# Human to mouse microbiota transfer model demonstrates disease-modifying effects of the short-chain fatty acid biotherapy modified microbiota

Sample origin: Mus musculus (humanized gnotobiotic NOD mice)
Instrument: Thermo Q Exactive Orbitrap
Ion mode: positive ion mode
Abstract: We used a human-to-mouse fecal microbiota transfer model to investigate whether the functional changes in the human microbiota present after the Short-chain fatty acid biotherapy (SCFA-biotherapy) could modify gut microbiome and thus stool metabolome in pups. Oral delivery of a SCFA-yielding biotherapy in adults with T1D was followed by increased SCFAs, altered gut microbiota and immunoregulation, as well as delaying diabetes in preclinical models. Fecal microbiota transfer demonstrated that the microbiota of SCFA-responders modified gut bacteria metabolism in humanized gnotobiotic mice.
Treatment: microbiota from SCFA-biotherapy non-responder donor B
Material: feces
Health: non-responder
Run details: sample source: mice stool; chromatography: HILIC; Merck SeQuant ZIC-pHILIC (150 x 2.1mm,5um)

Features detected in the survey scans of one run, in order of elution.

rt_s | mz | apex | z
1650 | 340.2264 | 2.1e6 | -
1650 | 238.1445 | 1.3e6 | -
1650 | 234.1856 | 1.3e6 | -
1650 | 123.0556 | 1.3e6 | -
1650 | 243.2070 | 1.1e6 | -
1650 | 212.1651 | 1.1e6 | -
1651 | 228.2325 | 1.6e6 | -
1652 | 155.1183 | 1.1e6 | -
1653 | 475.3260 | 2.4e6 | 1
1653 | 453.2783 | 1.6e6 | -
1653 | 316.1891 | 1.5e6 | 1
1653 | 453.3974 | 1.2e6 | -
1654 | 340.2166 | 2.4e6 | 2
1654 | 217.1078 | 1.8e6 | -
1654 | 114.0915 | 1.6e6 | -
1654 | 340.3275 | 1.4e6 | -
1654 | 340.2039 | 1.3e6 | -
1655 | 227.6777 | 2.8e6 | -
1655 | 340.3163 | 1.3e6 | 2
1655 | 456.3526 | 1.2e6 | -
1657 | 697.5415 | 3.6e6 | -
1657 | 331.2547 | 2.8e6 | 1
1657 | 405.1996 | 1.2e6 | -
1658 | 180.1026 | 1.3e6 | -
1662 | 225.1967 | 3.0e6 | 1
1670 | 198.0049 | 1.2e6 | -
1689 | 112.0872 | 1.9e6 | -
1693 | 340.1906 | 1.4e6 | -
1693 | 340.3162 | 1.2e6 | 2
1697 | 340.3324 | 1.3e6 | -
1704 | 340.3034 | 2.5e6 | -
1705 | 351.2508 | 4.3e6 | 2
1705 | 701.4945 | 3.2e6 | 1
1707 | 85.0640 | 1.1e6 | -
1709 | 277.2301 | 2.1e6 | -
1710 | 340.3281 | 1.7e6 | 2
1710 | 682.5211 | 1.2e6 | -
1711 | 331.7560 | 1.4e6 | 2
1712 | 340.1797 | 1.1e6 | -
1758 | 151.0329 | 1.6e6 | -
